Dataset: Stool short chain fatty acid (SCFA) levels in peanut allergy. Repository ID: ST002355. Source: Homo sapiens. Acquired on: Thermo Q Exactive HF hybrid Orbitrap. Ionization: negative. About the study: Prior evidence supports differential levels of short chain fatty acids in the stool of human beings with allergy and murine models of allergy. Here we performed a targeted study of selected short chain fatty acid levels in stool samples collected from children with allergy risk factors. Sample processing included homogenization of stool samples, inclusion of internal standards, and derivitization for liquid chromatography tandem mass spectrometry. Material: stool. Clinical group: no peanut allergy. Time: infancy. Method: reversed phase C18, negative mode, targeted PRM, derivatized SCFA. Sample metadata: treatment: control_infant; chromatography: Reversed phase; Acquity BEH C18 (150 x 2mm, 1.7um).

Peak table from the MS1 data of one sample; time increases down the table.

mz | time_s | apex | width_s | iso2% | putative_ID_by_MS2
284.0890 | 364 | 4.9e4 | 3 | - |
197.9226 | 364 | 3.0e4 | 137 | - |
398.0819 | 364 | 4.1e4 | 3 | - |
362.1838 | 366 | 4.1e4 | 3 | - |
233.9536 | 367 | 1.5e5 | 3 | 9 |
215.0095 | 369 | 4.6e4 | 5 | - |
154.0137 | 370 | 2.9e4 | 3 | - |
321.1140 | 372 | 4.6e4 | 2 | - |
419.0128 | 372 | 3.3e4 | 3 | 78 |
344.1101 | 372 | 1.6e5 | 3 | - |
412.0977 | 372 | 6.3e4 | 2 | - |
206.0567 | 372 | 3.3e4 | 3 | - |
171.0655 | 373 | 2.8e4 | 63 | - |
257.0681 | 375 | 9.9e4 | 3 | - |
348.1316 | 375 | 3.3e4 | 3 | - |
371.0611 | 376 | 3.6e4 | 3 | - |
278.1148 | 379 | 1.8e6 | 3 | 1 |
392.1080 | 379 | 3.8e5 | 3 | 2 |
346.1023 | 379 | 5.3e4 | 3 | - |
375.0056 | 379 | 4.5e4 | 3 | - |
324.1203 | 379 | 3.2e4 | 3 | - |
377.0033 | 379 | 3.2e4 | 3 | - |
314.0917 | 379 | 1.2e5 | 3 | 33 |
341.1105 | 379 | 1.2e5 | 3 | - |
294.1291 | 379 | 3.2e4 | 3 | - |
284.1415 | 380 | 7.6e4 | 3 | - |
398.1344 | 380 | 4.3e4 | 3 | - |
362.1839 | 381 | 9.8e4 | 3 | - |
282.0734 | 381 | 3.5e4 | 3 | - |
292.0578 | 388 | 6.9e4 | 3 | - |
439.1086 | 389 | 1.6e5 | 2 | 2 |
371.1211 | 389 | 5.6e4 | 2 | - |
361.0925 | 389 | 3.7e4 | 3 | 32 |
325.1156 | 389 | 8.8e4 | 3 | - |
264.0628 | 390 | 4.2e5 | 3 | 1 |
332.0503 | 390 | 3.1e4 | 3 | - |
378.0558 | 390 | 1.4e5 | 3 | - |
360.9536 | 390 | 5.0e4 | 3 | - |
362.9514 | 390 | 3.3e4 | 3 | - |
164.9467 | 392 | 8.5e4 | 24 | - |
197.9627 | 394 | 1.5e5 | 33 | - |
215.0095 | 395 | 3.4e4 | 5 | - |
238.0831 | 397 | 2.4e5 | 3 | - |
352.0764 | 397 | 8.7e4 | 3 | - |
309.9635 | 400 | 4.2e4 | 3 | - |
211.0460 | 400 | 3.0e4 | 3 | - |
234.0519 | 403 | 1.1e6 | 3 | 1 |
348.0451 | 403 | 4.0e4 | 3 | - |
412.0976 | 403 | 4.7e4 | 3 | - |
280.0576 | 403 | 4.6e4 | 3 | - |
298.1045 | 403 | 3.6e4 | 3 | - |
382.0870 | 404 | 5.6e4 | 3 | - |
268.0941 | 404 | 3.0e4 | 3 | - |
314.0996 | 405 | 4.3e4 | 3 | - |
187.0970 | 407 | 8.4e4 | 22 | - |
396.1217 | 408 | 3.8e4 | 5 | - |
282.1288 | 408 | 8.9e4 | 6 | - |
215.0094 | 409 | 3.2e4 | 5 | - |
252.0626 | 411 | 4.4e4 | 4 | - |
206.0568 | 412 | 6.8e4 | 3 | - |
213.1570 | 414 | 1.1e5 | 1 | - |
325.1175 | 414 | 3.4e4 | 3 | - |
315.0295 | 415 | 5.1e4 | 5 | - |
277.1032 | 415 | 4.9e4 | 4 | - |
215.0091 | 415 | 3.8e4 | 4 | - |
216.1110 | 415 | 3.0e4 | 5 | - |
327.0971 | 415 | 3.3e6 | 5 | 1 |
426.0143 | 415 | 1.7e5 | 5 | - |
170.9434 | 415 | 5.7e4 | 2 | - |
311.0028 | 415 | 5.6e4 | 5 | - |
296.0887 | 415 | 5.2e4 | 3 | - |
303.1359 | 415 | 4.7e4 | 5 | - |
320.0236 | 415 | 4.6e4 | 4 | - |
328.0943 | 415 | 4.1e4 | 6 | - |
313.0006 | 415 | 3.6e4 | 5 | - |
213.1036 | 415 | 4.4e7 | 5 | 1 |
249.0807 | 415 | 2.1e6 | 4 | 32 |
309.9949 | 415 | 2.3e5 | 5 | 61 |
358.0268 | 415 | 1.3e5 | 5 | - |
463.1926 | 415 | 6.7e4 | 3 | 31 |
311.0811 | 415 | 6.5e4 | 4 | - |
321.0315 | 415 | 3.9e4 | 4 | - |
347.9979 | 415 | 3.4e4 | 4 | - |
276.0998 | 416 | 4.7e5 | 4 | - |
259.1096 | 416 | 4.5e5 | 4 | - |
427.2156 | 416 | 2.2e5 | 3 | - |
281.0916 | 416 | 2.0e5 | 4 | - |
198.9358 | 416 | 1.2e5 | 3 | - |
311.0717 | 416 | 5.9e4 | 4 | - |
343.1671 | 416 | 3.4e4 | 4 | - |
214.1009 | 416 | 4.5e5 | 5 | - |
212.0977 | 416 | 1.3e6 | 4 | - |
326.0908 | 416 | 9.8e4 | 4 | - |
164.9466 | 416 | 9.4e4 | 5 | - |
356.0738 | 416 | 7.7e4 | 3 | - |
248.0745 | 416 | 6.4e4 | 4 | - |
427.0173 | 416 | 3.6e4 | 4 | - |
313.9902 | 416 | 3.3e4 | 5 | - |
170.9434 | 417 | 6.1e4 | 2 | - |
197.0754 | 417 | 5.3e4 | 27 | - |
310.0683 | 417 | 2.8e4 | 3 | - |
254.0782 | 418 | 8.1e4 | 4 | - |
422.1845 | 418 | 4.7e4 | 3 | - |
245.0527 | 418 | 4.6e4 | 4 | - |
209.0697 | 418 | 1.4e5 | 4 | - |
198.9359 | 418 | 1.2e5 | 73 | - |
352.9954 | 418 | 3.9e4 | 3 | - |
271.0685 | 418 | 1.2e5 | 4 | - |
420.9830 | 418 | 4.4e4 | 4 | - |
208.0724 | 418 | 1.2e7 | 4 | 1 |
322.0657 | 418 | 1.1e6 | 4 | - |
244.0493 | 418 | 4.7e5 | 4 | - |
276.0602 | 418 | 5.3e4 | 4 | - |
246.0464 | 419 | 1.4e5 | 4 | - |
304.9635 | 419 | 9.9e4 | 4 | - |
306.9613 | 419 | 5.8e4 | 3 | - |
190.9279 | 419 | 1.1e5 | 101 | - |
212.9788 | 420 | 4.5e4 | 19 | - |
170.9435 | 420 | 6.3e4 | 64 | - |
157.0110 | 421 | 4.7e4 | 69 | - |
316.0939 | 421 | 9.7e4 | 3 | - |
408.0663 | 425 | 2.8e4 | 3 | - |
287.0446 | 427 | 3.6e4 | 2 | - |
424.0613 | 436 | 3.9e4 | 2 | - |
310.0682 | 436 | 3.2e4 | 2 | - |
227.0922 | 438 | 5.4e4 | 36 | - |
362.9691 | 439 | 1.1e5 | 5 | - |
478.9884 | 440 | 3.5e4 | 4 | - |
302.0550 | 440 | 3.0e5 | 4 | 31 |
334.0659 | 440 | 1.2e5 | 4 | - |
364.9667 | 440 | 8.4e4 | 5 | - |
267.0758 | 440 | 5.7e4 | 4 | - |
302.0396 | 440 | 5.6e4 | 4 | - |
363.9775 | 440 | 4.8e4 | 4 | 61 |
266.0783 | 440 | 5.8e6 | 4 | 1 |
234.0519 | 440 | 1.8e6 | 4 | 1 |
329.0740 | 440 | 1.7e5 | 4 | 3 |
380.0713 | 440 | 8.8e5 | 4 | 2 |
260.0443 | 442 | 8.6e4 | 3 | - |
306.0498 | 442 | 5.8e4 | 3 | - |
197.0754 | 442 | 4.4e4 | 49 | - |
164.9467 | 442 | 6.7e4 | 43 | - |
296.1444 | 445 | 1.9e5 | 4 | - |
410.1375 | 445 | 9.9e4 | 4 | - |
272.0349 | 446 | 1.7e5 | 3 | 6 |
210.0516 | 449 | 4.2e4 | 3 | - |
286.0835 | 453 | 6.7e4 | 3 | - |
266.0784 | 458 | 5.6e4 | 4 | - |
220.0725 | 460 | 3.2e4 | 3 | - |
220.0725 | 466 | 7.8e4 | 4 | - |
197.9627 | 467 | 1.4e5 | 39 | - |
265.9258 | 469 | 1.7e5 | 3 | 13 |
398.0640 | 470 | 4.1e4 | 3 | - |
284.0712 | 470 | 1.2e5 | 3 | 4 |
416.1753 | 470 | 2.8e4 | 3 | - |
302.1822 | 470 | 9.0e4 | 3 | - |
252.0990 | 471 | 3.5e5 | 3 | - |
366.0920 | 471 | 8.4e4 | 3 | - |
296.1080 | 474 | 3.3e4 | 3 | - |
250.1025 | 474 | 3.7e4 | 3 | - |
364.0957 | 474 | 3.2e4 | 3 | - |
273.0632 | 475 | 4.2e4 | 3 | - |
201.1128 | 476 | 6.0e4 | 11 | - |
277.0467 | 478 | 4.7e4 | 3 | - |
252.0125 | 478 | 1.9e5 | 4 | - |
220.0725 | 479 | 5.6e4 | 3 | - |
225.1650 | 483 | 8.2e4 | 2 | - |
224.1010 | 483 | 8.0e4 | 1 | - |
228.1254 | 483 | 5.6e4 | 3 | - |
225.1686 | 484 | 2.7e5 | 2 | - |
164.9467 | 484 | 6.1e4 | 7 | - |
205.9355 | 484 | 4.2e4 | 71 | - |
323.0012 | 484 | 3.7e4 | 5 | - |
215.0094 | 484 | 3.5e4 | 1 | - |
333.0349 | 484 | 3.4e4 | 4 | - |
323.9958 | 484 | 1.8e5 | 6 | - |
487.1988 | 484 | 1.6e5 | 3 | 38 |
325.9933 | 484 | 4.9e4 | 5 | - |
288.1031 | 485 | 7.5e5 | 4 | - |
224.1010 | 485 | 3.0e5 | 2 | - |
370.0298 | 485 | 1.8e5 | 4 | - |
323.0842 | 485 | 9.8e4 | 4 | - |
332.0269 | 485 | 6.0e4 | 4 | - |
262.0813 | 485 | 5.0e4 | 3 | - |
360.0012 | 485 | 3.4e4 | 5 | - |
317.0036 | 485 | 2.8e4 | 4 | - |
225.1069 | 485 | 8.1e7 | 4 | 1 |
339.1001 | 485 | 4.0e6 | 5 | 1 |
261.0840 | 485 | 3.9e6 | 4 | 32 |
451.2221 | 485 | 7.3e5 | 3 | 3 |
226.1043 | 485 | 7.3e5 | 4 | 8 |
271.1129 | 485 | 7.1e5 | 4 | - |
293.0949 | 485 | 3.6e5 | 4 | - |
438.0174 | 485 | 2.1e5 | 4 | - |
327.0326 | 485 | 9.2e4 | 4 | - |
164.9562 | 485 | 8.2e4 | 12 | - |
206.9723 | 485 | 8.2e4 | 69 | - |
323.0749 | 485 | 7.5e4 | 4 | - |
343.0431 | 485 | 6.3e4 | 4 | - |
323.0059 | 485 | 6.3e4 | 4 | - |
315.1392 | 485 | 6.2e4 | 4 | - |
340.0975 | 485 | 4.9e4 | 5 | - |
355.1705 | 485 | 4.9e4 | 4 | - |
325.0038 | 485 | 3.8e4 | 4 | - |
182.1007 | 485 | 3.5e4 | 3 | - |
334.0252 | 485 | 3.1e4 | 4 | - |
329.0280 | 485 | 2.9e4 | 5 | - |
178.9771 | 486 | 7.9e4 | 102 | - |
224.1010 | 486 | 2.9e5 | 2 | - |
224.2133 | 486 | 6.8e4 | 4 | - |
222.0884 | 486 | 3.7e5 | 4 | - | C10H12N3O3-
296.1444 | 487 | 1.0e5 | 3 | - |
336.0815 | 487 | 3.5e4 | 3 | - |
197.0754 | 489 | 3.9e4 | 5 | - |
229.1319 | 489 | 1.6e5 | 4 | - |
254.0604 | 490 | 3.6e4 | 4 | - |
340.0975 | 491 | 4.3e4 | 5 | - |
339.1001 | 491 | 3.7e6 | 5 | 1 |
323.0059 | 491 | 7.6e4 | 5 | - |
170.9434 | 491 | 6.3e4 | 8 | - |
355.1704 | 491 | 4.2e4 | 4 | - |
271.1129 | 491 | 7.0e5 | 4 | - |
226.1044 | 491 | 6.1e5 | 4 | 7 |
293.0949 | 491 | 3.1e5 | 4 | - |
321.9979 | 491 | 2.6e5 | 6 | - |
370.0297 | 491 | 1.9e5 | 4 | - |
323.0842 | 491 | 8.0e4 | 4 | - |
206.9724 | 491 | 6.8e4 | 4 | - |
343.0431 | 491 | 5.7e4 | 4 | - |
315.1392 | 491 | 5.3e4 | 4 | - |
332.0268 | 491 | 5.0e4 | 5 | - |
488.2022 | 491 | 3.4e4 | 3 | - |
439.0207 | 491 | 2.8e4 | 4 | - |
215.0094 | 491 | 2.8e4 | 7 | - |
261.0840 | 492 | 3.3e6 | 4 | 33 |
288.1030 | 492 | 7.0e5 | 5 | - |
451.2221 | 492 | 5.9e5 | 3 | 2 |
327.0326 | 492 | 8.7e4 | 5 | 45 |
333.0349 | 492 | 4.3e4 | 4 | - |
225.1068 | 492 | 6.5e7 | 4 | - |
487.1988 | 492 | 1.5e5 | 3 | - |
323.0749 | 492 | 5.0e4 | 4 | - |
325.0038 | 492 | 4.8e4 | 5 | - |
489.1958 | 492 | 4.7e4 | 3 | - |
262.0813 | 492 | 4.2e4 | 4 | - |
371.0329 | 492 | 2.9e4 | 3 | - |
438.0173 | 493 | 2.3e5 | 5 | - |
448.2032 | 493 | 4.3e4 | 4 | - |
360.0012 | 493 | 3.7e4 | 5 | - |
294.0982 | 493 | 3.6e4 | 4 | - |
224.1009 | 493 | 1.9e5 | 4 | - |
403.1009 | 493 | 2.5e5 | 3 | - |
224.2132 | 493 | 3.6e4 | 4 | - |
222.0884 | 494 | 3.4e6 | 4 | - |
260.0621 | 494 | 5.5e4 | 3 | - |
223.0856 | 494 | 3.9e4 | 3 | - |
226.0058 | 494 | 3.5e4 | 4 | - |
285.0841 | 494 | 4.2e4 | 4 | - |
258.0651 | 494 | 1.6e5 | 4 | - |
336.0815 | 494 | 2.8e5 | 3 | - |
206.9723 | 494 | 6.7e4 | 3 | - |
268.0939 | 494 | 2.9e4 | 4 | - |
170.9435 | 497 | 5.2e4 | 27 | - |
322.1601 | 497 | 3.3e4 | 4 | - |
445.1117 | 498 | 3.7e4 | 3 | - |
255.0697 | 500 | 5.3e4 | 9 | - |
463.1224 | 502 | 1.1e5 | 3 | 4 |
316.1978 | 505 | 1.2e5 | 3 | - |
430.1908 | 505 | 4.2e4 | 3 | - |
322.1601 | 506 | 3.0e4 | 4 | - |
417.1168 | 507 | 4.6e5 | 3 | 2 |
485.1042 | 507 | 3.4e4 | 3 | - |
343.1586 | 508 | 4.4e4 | 6 | - |
306.0734 | 509 | 6.8e4 | 3 | - |
197.9627 | 513 | 1.2e5 | 22 | - |
463.1223 | 517 | 6.6e4 | 4 | - |
212.9105 | 517 | 4.2e4 | 28 | - |
222.0518 | 519 | 1.5e5 | 3 | - |
379.2341 | 520 | 2.9e4 | 15 | - |
450.1018 | 520 | 2.1e5 | 4 | 2 |
487.0025 | 520 | 6.5e4 | 5 | - |
387.1061 | 521 | 7.9e6 | 3 | 2 |
423.0829 | 521 | 3.3e5 | 4 | 32 |
455.0936 | 521 | 4.9e5 | 3 | 3 |
226.9782 | 521 | 1.6e5 | 4 | - |
310.1602 | 521 | 1.0e5 | 3 | - |
445.0649 | 521 | 4.8e4 | 3 | 33 |
212.9104 | 521 | 4.0e4 | 2 | - |
424.1533 | 521 | 3.9e4 | 3 | - |
373.0904 | 521 | 3.5e4 | 3 | - |
491.0704 | 521 | 3.0e4 | 3 | 30 |
485.0048 | 521 | 8.8e4 | 5 | - |
483.9968 | 521 | 5.0e4 | 5 | - |
485.9944 | 521 | 3.6e4 | 5 | - |
190.9279 | 521 | 7.1e4 | 33 | - |
417.1168 | 524 | 2.9e4 | 3 | - |
211.0972 | 525 | 5.0e4 | 18 | - |
170.9435 | 527 | 5.1e4 | 22 | - |
263.8777 | 531 | 1.4e5 | 4 | 67 |
165.9782 | 531 | 7.0e4 | 3 | 9 |
484.1590 | 536 | 2.8e4 | 3 | - |
215.1285 | 540 | 1.1e5 | 5 | - |
266.1148 | 540 | 5.7e5 | 3 | - |
380.1077 | 541 | 7.2e4 | 3 | - |
334.1023 | 541 | 3.7e4 | 3 | - |
341.1429 | 542 | 3.4e4 | 6 | - |
197.9627 | 545 | 1.1e5 | 31 | - |
245.1605 | 548 | 4.5e5 | 3 | - |
442.1483 | 548 | 3.1e4 | 3 | - |
359.1537 | 549 | 5.8e4 | 3 | - |
171.9799 | 549 | 8.0e4 | 3 | 32 |
244.1542 | 549 | 5.4e4 | 3 | - |
453.2861 | 550 | 4.5e4 | 3 | - |
443.0959 | 551 | 7.3e4 | 3 | - |
236.1039 | 553 | 3.4e5 | 3 | - |
183.0040 | 553 | 9.7e4 | 3 | - |
350.0971 | 553 | 4.1e4 | 3 | - |
339.1098 | 554 | 4.2e4 | 3 | - |
245.0899 | 555 | 1.2e5 | 2 | - |
343.0592 | 555 | 8.0e4 | 3 | - |
307.0507 | 555 | 3.2e4 | 3 | - |
458.0708 | 556 | 2.3e5 | 4 | - |
345.0571 | 556 | 5.0e4 | 4 | - |
282.1344 | 556 | 4.2e4 | 4 | - |
353.0881 | 556 | 3.4e4 | 5 | - |
245.1602 | 556 | 7.4e7 | 4 | 1 |
281.1372 | 556 | 4.3e6 | 4 | 33 |
359.1536 | 556 | 4.0e6 | 5 | 1 |
291.1661 | 556 | 1.1e6 | 4 | - |
308.1563 | 556 | 1.1e6 | 4 | 3 |
491.3285 | 556 | 8.7e5 | 3 | - |
246.1580 | 556 | 7.5e5 | 4 | 7 |
313.1481 | 556 | 3.9e5 | 4 | - |
342.0512 | 556 | 2.6e5 | 6 | 62 |
390.0832 | 556 | 2.0e5 | 4 | - |
347.0858 | 556 | 8.1e4 | 5 | 41 |
335.1924 | 556 | 6.7e4 | 4 | - |
343.1281 | 556 | 5.9e4 | 4 | - |
352.0802 | 556 | 5.9e4 | 4 | - |
360.1509 | 556 | 4.5e4 | 5 | - |
380.0543 | 556 | 4.3e4 | 4 | - |
346.0464 | 556 | 3.6e4 | 4 | - |
244.1544 | 557 | 9.3e6 | 4 | - |
280.1310 | 557 | 5.5e5 | 4 | - |
490.3223 | 557 | 2.3e5 | 3 | - |
282.1281 | 557 | 1.6e5 | 4 | - |
290.1599 | 557 | 1.5e5 | 4 | - |
307.1500 | 557 | 1.3e5 | 4 | - |
363.0965 | 557 | 1.2e5 | 5 | - |
343.1374 | 557 | 8.9e4 | 4 | - |
170.9434 | 557 | 6.3e4 | 16 | - |
375.2238 | 557 | 6.2e4 | 4 | - |
312.1419 | 557 | 5.1e4 | 5 | - |
489.3160 | 557 | 4.6e4 | 3 | - |
341.0450 | 557 | 3.6e4 | 5 | - |
420.0677 | 557 | 3.0e4 | 4 | - |
229.1653 | 557 | 2.8e4 | 4 | - |
243.1482 | 557 | 1.2e6 | 4 | - |
358.1474 | 557 | 5.5e5 | 5 | - |
242.1765 | 557 | 1.1e5 | 3 | - |
279.1246 | 557 | 7.0e4 | 4 | - |
206.9723 | 557 | 6.1e4 | 65 | - |
457.0644 | 558 | 3.9e4 | 4 | - |
245.2298 | 558 | 3.2e5 | 3 | - |
242.1420 | 558 | 1.9e5 | 4 | - |
357.1413 | 558 | 8.7e4 | 4 | - |
385.0905 | 558 | 5.2e4 | 3 | - |
197.9627 | 558 | 5.1e4 | 6 | - |
447.1273 | 559 | 4.3e4 | 5 | - |
190.9279 | 560 | 6.9e4 | 84 | - |
205.9354 | 560 | 3.4e4 | 7 | - |
236.1039 | 561 | 4.2e5 | 4 | - |
350.0971 | 561 | 4.0e4 | 4 | - |
170.9435 | 562 | 4.6e4 | 5 | - |
409.0905 | 563 | 3.7e4 | 3 | - |
342.2134 | 564 | 3.0e4 | 5 | - |
192.9283 | 565 | 1.4e5 | 87 | - |
445.0728 | 565 | 1.5e5 | 3 | - |
212.9104 | 565 | 5.1e4 | 15 | - |
357.1744 | 565 | 4.8e4 | 4 | - |
331.0799 | 566 | 5.5e5 | 3 | 1 |
367.0564 | 566 | 5.9e4 | 3 | 33 |
394.0754 | 566 | 5.9e4 | 3 | - |
377.0854 | 566 | 5.6e4 | 3 | - |
399.0672 | 566 | 3.9e4 | 3 | - |
447.1096 | 566 | 3.7e4 | 3 | - |
303.9136 | 566 | 1.6e5 | 14 | - |
170.9435 | 566 | 4.7e4 | 5 | - |
275.9186 | 567 | 6.3e4 | 14 | - |
427.1009 | 569 | 6.0e5 | 3 | 2 |
300.0991 | 569 | 2.7e5 | 3 | - |
495.0886 | 569 | 4.5e4 | 3 | - |
459.1274 | 569 | 3.6e4 | 5 | - |
170.9434 | 570 | 4.9e4 | 5 | - |
239.0557 | 571 | 3.1e5 | 3 | - |
336.0137 | 572 | 2.6e5 | 6 | - |
346.0423 | 572 | 5.6e4 | 5 | - |
340.0088 | 572 | 4.9e4 | 5 | - |
238.1442 | 572 | 3.9e4 | 3 | - |
337.0999 | 572 | 9.2e4 | 4 | - |
